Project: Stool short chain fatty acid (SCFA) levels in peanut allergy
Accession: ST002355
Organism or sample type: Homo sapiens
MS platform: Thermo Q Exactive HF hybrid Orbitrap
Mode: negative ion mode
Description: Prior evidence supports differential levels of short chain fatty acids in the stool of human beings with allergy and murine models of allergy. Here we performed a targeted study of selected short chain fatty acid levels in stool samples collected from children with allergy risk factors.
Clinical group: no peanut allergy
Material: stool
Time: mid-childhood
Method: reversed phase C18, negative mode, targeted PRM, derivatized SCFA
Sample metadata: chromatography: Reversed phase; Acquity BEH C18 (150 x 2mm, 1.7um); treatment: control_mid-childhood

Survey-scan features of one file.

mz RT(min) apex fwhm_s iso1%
301.919 9.36 1.8e4 12 -
215.930 9.36 1.7e4 3 -
208.061 9.36 1.1e4 11 -
182.899 9.36 1.0e4 11 -
386.863 9.36 6.2e3 11 -
363.870 9.36 5.8e3 10 -
230.900 9.36 5.7e3 10 -
327.860 9.36 5.2e3 2 -
460.858 9.36 5.1e3 9 -
215.868 9.37 2.4e4 12 -
247.924 9.37 1.7e4 12 -
174.998 9.37 1.3e4 2 -
293.885 9.37 1.2e4 12 -
241.883 9.37 1.1e4 11 -
417.926 9.37 7.9e3 10 -
181.017 9.37 6.1e3 2 -
199.898 9.37 5.9e3 3 -
489.872 9.37 5.2e3 8 -
227.967 9.37 4.9e3 5 -
217.928 9.37 1.6e4 3 -
261.893 9.37 6.3e3 10 -
171.019 9.37 4.9e3 2 -
174.914 9.38 2.2e4 10 -
235.862 9.38 1.4e4 12 -
402.187 9.38 7.3e3 2 -
354.896 9.38 4.9e3 2 -
205.839 9.38 1.2e4 11 -
342.214 9.38 8.6e3 4 -
157.050 9.38 6.3e3 10 -
191.931 9.39 5.9e3 2 -
482.878 9.39 5.7e3 10 -
282.954 9.39 7.9e3 10 -
332.077 9.40 1.5e4 3 -
277.914 9.40 1.1e4 11 -
467.055 9.40 6.7e3 2 -
445.073 9.40 2.6e4 3 15
191.931 9.40 5.5e3 2 -
453.927 9.40 5.5e3 10 -
449.016 9.41 5.9e3 2 -
166.926 9.41 5.4e3 6 -
323.901 9.41 5.4e3 8 -
275.906 9.41 5.1e3 7 -
397.826 9.41 5.0e3 9 -
329.839 9.41 1.3e4 11 -
174.926 9.41 8.1e3 11 -
477.011 9.41 7.3e3 3 -
399.920 9.42 1.1e4 12 -
196.941 9.42 9.5e3 11 -
199.899 9.42 7.1e3 6 -
201.932 9.42 6.7e3 11 -
334.141 9.42 5.0e3 1 -
267.848 9.42 6.0e3 11 -
334.881 9.42 5.8e3 8 -
431.133 9.43 2.3e4 3 22
324.883 9.43 8.2e3 11 -
463.897 9.43 7.9e3 10 -
325.863 9.43 7.6e3 11 -
237.908 9.43 5.0e3 6 -
261.851 9.43 2.5e4 12 -
187.941 9.43 1.2e4 13 -
437.849 9.43 1.1e4 12 -
417.117 9.43 8.3e3 2 -
324.859 9.43 5.4e3 9 -
183.913 9.43 5.1e3 3 -
276.980 9.43 4.8e3 3 -
190.947 9.44 1.9e4 14 -
376.904 9.44 1.1e4 11 -
292.909 9.44 9.3e3 11 -
250.145 9.44 8.9e3 10 -
388.892 9.44 7.8e3 11 -
414.890 9.44 7.6e3 11 -
430.862 9.44 7.4e3 10 -
312.172 9.44 6.5e3 10 -
445.832 9.44 5.1e3 8 -
490.097 9.44 1.6e4 3 -
463.078 9.44 5.9e3 2 -
411.855 9.44 5.3e3 6 -
355.856 9.44 4.9e3 2 -
420.842 9.45 2.1e4 14 -
300.099 9.45 2.0e4 3 -
189.921 9.45 1.6e4 13 -
495.089 9.45 9.4e3 3 -
366.888 9.45 6.6e3 3 -
154.918 9.45 6.4e3 10 -
248.887 9.45 5.2e3 3 -
160.935 9.46 2.2e4 12 -
252.997 9.46 1.1e4 11 -
212.911 9.46 1.1e4 5 -
459.128 9.46 8.1e3 4 -
193.932 9.46 7.8e3 11 -
249.919 9.46 6.6e3 9 -
211.097 9.46 5.6e3 9 -
308.907 9.46 5.3e3 4 -
475.178 9.46 1.0e4 3 -
207.877 9.46 5.8e3 11 -
390.875 9.47 1.3e4 12 -
244.985 9.47 1.1e4 11 -
318.953 9.47 7.2e3 10 -
234.934 9.47 6.3e3 9 -
237.925 9.47 6.0e3 3 -
342.873 9.47 5.9e3 7 -
416.847 9.47 5.1e3 4 -
288.954 9.47 1.2e4 11 -
265.911 9.47 9.2e3 10 -
194.988 9.47 6.9e3 2 -
164.046 9.47 6.6e3 11 -
173.118 9.47 6.2e3 11 -
472.159 9.48 2.0e4 2 -
196.921 9.48 1.0e4 12 -
350.924 9.48 9.2e3 8 -
382.862 9.48 7.6e3 11 -
339.911 9.48 7.6e3 2 -
181.016 9.48 1.3e4 2 -
379.234 9.48 1.1e4 11 -
232.935 9.49 1.9e4 12 -
365.141 9.49 1.7e4 12 -
235.992 9.49 1.4e4 2 -
151.039 9.49 1.1e4 2 -
331.020 9.49 2.3e4 5 -
160.975 9.49 2.3e4 6 -
196.117 9.50 2.8e4 3 -
152.046 9.51 3.0e4 4 -
380.051 9.51 2.9e4 4 -
340.009 9.51 2.5e4 6 -
376.014 9.51 2.2e4 5 -
303.116 9.51 2.2e4 5 -
382.051 9.52 2.7e4 3 -
278.094 9.52 2.6e4 4 -
174.914 9.52 2.3e4 5 -
304.144 9.52 2.1e4 5 -
394.892 9.52 2.0e4 5 -
317.952 9.52 3.0e4 6 -
223.128 9.52 2.9e4 4 -
174.997 9.52 2.7e4 8 -
442.005 9.52 2.3e4 4 -
174.915 9.52 1.8e4 4 -
343.171 9.53 1.9e4 4 -
411.031 9.53 1.9e4 4 -
365.985 9.54 2.0e4 2 -
274.078 9.55 1.7e4 2 -
181.016 9.55 1.2e4 3 -
299.100 9.56 2.1e4 3 -
224.921 9.56 1.2e4 2 -
312.137 9.56 1.1e4 3 -
225.150 9.57 1.2e4 7 -
228.960 9.57 7.0e3 2 -
214.892 9.57 6.4e3 3 -
178.815 9.57 1.5e4 4 -
334.912 9.57 8.9e3 10 -
180.923 9.57 7.8e3 5 -
187.133 9.57 6.8e3 12 -
219.931 9.57 5.7e3 31 -
266.131 9.58 1.8e4 2 -
492.806 9.58 5.8e3 4 -
162.019 9.58 9.5e3 8 -
180.930 9.58 6.2e3 2 -
162.893 9.58 6.7e3 28 -
185.081 9.58 6.2e3 17 -
177.952 9.58 4.9e3 8 -
336.176 9.59 9.0e3 3 -
176.817 9.59 8.9e3 15 -
204.937 9.59 5.0e3 8 -
308.157 9.60 1.0e4 7 -
339.911 9.60 6.4e3 2 -
309.870 9.60 5.4e3 12 -
190.947 9.60 1.9e4 24 -
227.129 9.60 1.1e4 4 -
199.899 9.60 6.5e3 2 -
191.930 9.60 5.4e3 5 -
222.886 9.60 5.4e3 9 -
410.879 9.61 5.2e3 2 -
323.939 9.61 4.9e3 31 -
174.915 9.61 2.1e4 4 -
235.863 9.61 1.3e4 4 -
318.953 9.61 6.2e3 13 -
164.897 9.61 5.6e3 9 -
166.926 9.61 5.0e3 4 -
173.944 9.62 7.0e3 6 -
174.997 9.63 1.9e4 4 -
171.980 9.63 9.6e3 3 -
318.062 9.63 7.1e3 6 -
339.911 9.63 6.5e3 3 -
199.899 9.63 7.4e3 3 -
249.905 9.63 4.9e3 7 -
333.895 9.64 6.1e3 3 -
254.921 9.64 5.5e3 5 -
252.924 9.64 2.8e4 5 -
410.861 9.64 4.9e3 6 -
226.928 9.65 4.8e3 2 -
242.176 9.66 8.1e3 16 -
190.888 9.66 5.5e3 29 -
239.190 9.66 5.7e3 3 -
187.934 9.66 5.2e3 7 -
438.280 9.67 1.6e4 12 -
174.998 9.67 1.4e4 7 -
181.017 9.67 6.7e3 7 -
211.097 9.67 5.2e3 21 -
199.898 9.68 6.1e3 3 -
271.902 9.68 5.2e3 10 -
309.100 9.69 1.8e4 3 -
381.089 9.69 7.8e3 3 -
339.910 9.69 7.2e3 9 -
416.847 9.69 5.0e3 7 -
440.133 9.69 1.2e4 3 -
394.176 9.69 5.6e3 2 -
174.914 9.70 2.2e4 10 -
333.136 9.70 1.4e4 19 -
315.074 9.70 1.4e4 3 -
154.918 9.70 6.3e3 13 -
207.877 9.70 5.6e3 21 -
235.862 9.70 1.3e4 11 -
156.895 9.70 6.3e3 4 -
352.873 9.70 5.4e3 30 -
375.844 9.70 5.4e3 31 -
185.006 9.70 5.1e3 8 -
248.891 9.70 5.1e3 18 -
277.907 9.70 5.0e3 8 -
445.832 9.70 4.9e3 11 -
301.935 9.70 4.9e3 5 -
402.147 9.72 1.4e4 2 -
199.899 9.72 6.9e3 4 -
333.895 9.72 5.3e3 3 -
287.913 9.72 5.3e3 9 -
227.967 9.72 4.9e3 37 -
300.919 9.73 5.1e3 5 -
453.287 9.73 6.1e3 2 -
248.887 9.73 4.9e3 6 -
157.930 9.73 4.8e3 2 -
431.229 9.73 7.7e3 2 -
223.902 9.73 6.4e3 20 -
159.102 9.73 5.1e3 16 -
199.898 9.74 7.5e3 11 -
433.837 9.74 5.0e3 21 -
288.915 9.74 4.9e3 9 -
247.887 9.74 6.6e3 22 -
173.944 9.74 5.5e3 62 -
225.916 9.75 6.4e3 32 -
269.906 9.75 5.9e3 14 -
166.014 9.76 5.1e3 6 -
360.173 9.77 9.2e3 2 -
202.961 9.77 6.9e3 63 -
242.876 9.78 8.3e3 13 -
285.048 9.78 7.5e3 3 -
457.112 9.78 8.5e3 4 -
447.128 9.78 7.1e3 3 -
366.888 9.79 4.9e3 10 -
471.243 9.79 1.1e4 3 -
299.149 9.79 8.5e3 25 -
435.895 9.79 5.3e3 8 -
453.287 9.80 1.5e4 2 26
339.911 9.80 7.2e3 12 -
407.281 9.80 6.7e3 2 -
199.899 9.81 8.3e3 21 -
164.897 9.81 4.8e3 1 -
270.029 9.81 1.1e4 3 -
280.058 9.81 7.5e3 3 -
272.026 9.81 4.9e3 3 -
234.052 9.82 2.5e4 3 -
297.048 9.82 2.0e4 3 -
190.062 9.82 1.2e4 3 -
379.983 9.82 6.8e3 3 -
237.908 9.82 5.2e3 4 -
364.878 9.84 5.1e3 22 -
329.234 9.84 5.0e3 3 -
365.141 9.85 1.9e4 28 -
180.929 9.85 1.0e4 21 -
212.020 9.85 5.8e3 53 -
327.164 9.86 7.1e3 11 -
185.006 9.86 4.8e3 16 -
298.157 9.86 2.6e4 38 -
410.879 9.86 4.9e3 10 -
327.897 9.86 6.5e3 30 -
270.089 9.87 1.6e4 3 -
239.129 9.87 4.9e3 2 -
159.102 9.87 4.9e3 24 -
288.915 9.87 4.8e3 3 -
277.907 9.88 5.0e3 24 -
197.060 9.88 4.9e3 3 -
433.128 9.88 4.8e3 11 -
489.872 9.88 7.6e3 37 -
351.901 9.89 5.3e3 21 -
411.855 9.89 5.3e3 29 -
292.871 9.89 5.1e3 6 -
207.976 9.90 4.9e3 27 -
196.947 9.90 8.5e3 21 -
339.911 9.90 8.1e3 8 -
290.874 9.90 6.4e3 25 -
354.896 9.90 5.6e3 3 -
320.871 9.90 5.3e3 7 -
226.900 9.90 5.1e3 20 -
160.915 9.90 5.0e3 2 -
290.949 9.90 5.0e3 13 -
431.229 9.91 7.5e3 3 -
441.893 9.91 4.9e3 5 -
275.906 9.91 6.3e3 3 -
199.002 9.91 5.2e3 8 -
264.118 9.92 6.5e3 3 -
420.860 9.92 5.8e3 6 -
345.172 9.92 5.5e3 22 -
174.996 9.93 2.1e4 14 -
235.990 9.93 1.3e4 13 -
181.016 9.93 1.0e4 17 -
263.890 9.93 5.3e3 30 -
207.984 9.93 5.1e3 15 -
295.882 9.94 5.1e3 12 -
266.079 9.95 6.0e3 3 -
154.918 9.95 5.7e3 12 -
274.961 9.95 5.3e3 31 -
196.946 9.95 6.4e3 2 -
235.863 9.96 1.2e4 5 -
180.930 9.96 8.7e3 3 -
241.145 9.96 6.1e3 6 -
174.915 9.96 2.0e4 5 -
215.010 9.97 2.0e4 1 -
251.126 9.97 1.3e4 3 -
331.080 9.97 1.1e4 2 -
164.897 9.97 5.8e3 2 -
187.934 9.97 5.2e3 23 -
336.176 9.97 7.8e3 6 -
366.888 9.98 6.0e3 6 -
399.001 9.98 5.5e3 2 -
489.830 9.99 5.3e3 15 -
460.858 9.99 5.3e3 25 -
293.180 9.99 5.1e3 24 -
339.912 9.99 7.2e3 9 -
209.834 9.99 5.8e3 17 -
269.906 10.00 5.9e3 36 -
249.905 10.00 5.3e3 14 -
229.901 10.00 5.0e3 9 -
320.871 10.01 5.1e3 3 -
271.902 10.01 5.3e3 18 -
242.875 10.02 1.0e4 5 -
256.939 10.02 8.0e3 12 -
192.945 10.02 5.0e3 9 -
301.935 10.03 6.1e3 20 -
244.154 10.03 5.2e3 6 -
190.948 10.04 1.8e4 5 -
351.901 10.04 6.8e3 37 -
210.937 10.04 5.8e3 33 -
278.188 10.04 6.5e3 28 -
443.169 10.04 5.5e3 3 -
194.966 10.04 5.0e3 6 -
256.102 10.05 7.1e3 4 -
209.921 10.05 6.8e3 27 -
215.010 10.05 1.5e4 4 -
489.830 10.05 5.6e3 16 -
280.899 10.05 5.5e3 5 -
466.875 10.06 5.0e3 13 -
258.936 10.07 7.2e3 10 -
215.930 10.08 2.5e4 3 -
217.928 10.08 2.2e4 3 -
393.081 10.08 6.1e3 3 -
246.073 10.08 5.6e3 3 -
330.085 10.08 2.8e4 3 -
174.998 10.08 1.4e4 4 -
235.992 10.08 8.8e3 4 -
339.912 10.08 7.5e3 10 -
181.017 10.08 6.9e3 4 -
171.019 10.08 5.1e3 15 -
227.042 10.09 9.1e3 3 -
165.043 10.09 2.0e4 3 -
305.119 10.09 1.4e4 2 -
190.948 10.09 1.3e4 6 -
190.888 10.09 6.2e3 6 -
199.002 10.09 5.7e3 8 -
247.963 10.09 5.7e3 41 -
275.906 10.09 5.0e3 20 -
355.862 10.10 5.0e3 13 -
351.124 10.10 7.6e3 3 -
338.826 10.10 1.4e4 4 -
338.192 10.10 8.1e3 3 -
196.946 10.10 7.6e3 11 -
331.088 10.10 5.3e3 2 -
355.159 10.10 5.1e3 4 -
255.822 10.10 5.1e3 4 -
342.822 10.11 1.2e4 5 -
248.889 10.11 5.1e3 12 -
375.844 10.11 4.9e3 7 -
340.824 10.11 2.6e4 5 -
265.060 10.11 8.3e3 3 -
361.955 10.12 1.6e4 3 -
363.953 10.12 9.9e3 3 -
174.914 10.13 2.1e4 10 -
235.861 10.13 1.3e4 10 -
180.929 10.13 1.0e4 10 -
423.287 10.13 5.6e3 2 -
360.975 10.13 5.2e3 46 -
355.856 10.13 4.9e3 2 -
389.892 10.13 6.5e3 60 -
342.948 10.14 6.9e3 83 -
379.821 10.14 5.6e3 34 -
451.271 10.15 1.5e4 3 30
415.867 10.15 5.4e3 20 -
405.265 10.15 9.4e3 3 -
333.895 10.15 6.3e3 50 -
199.899 10.15 6.0e3 8 -
466.875 10.15 5.8e3 4 -
445.832 10.15 5.7e3 15 -
210.937 10.15 5.3e3 49 -
352.873 10.15 5.3e3 3 -
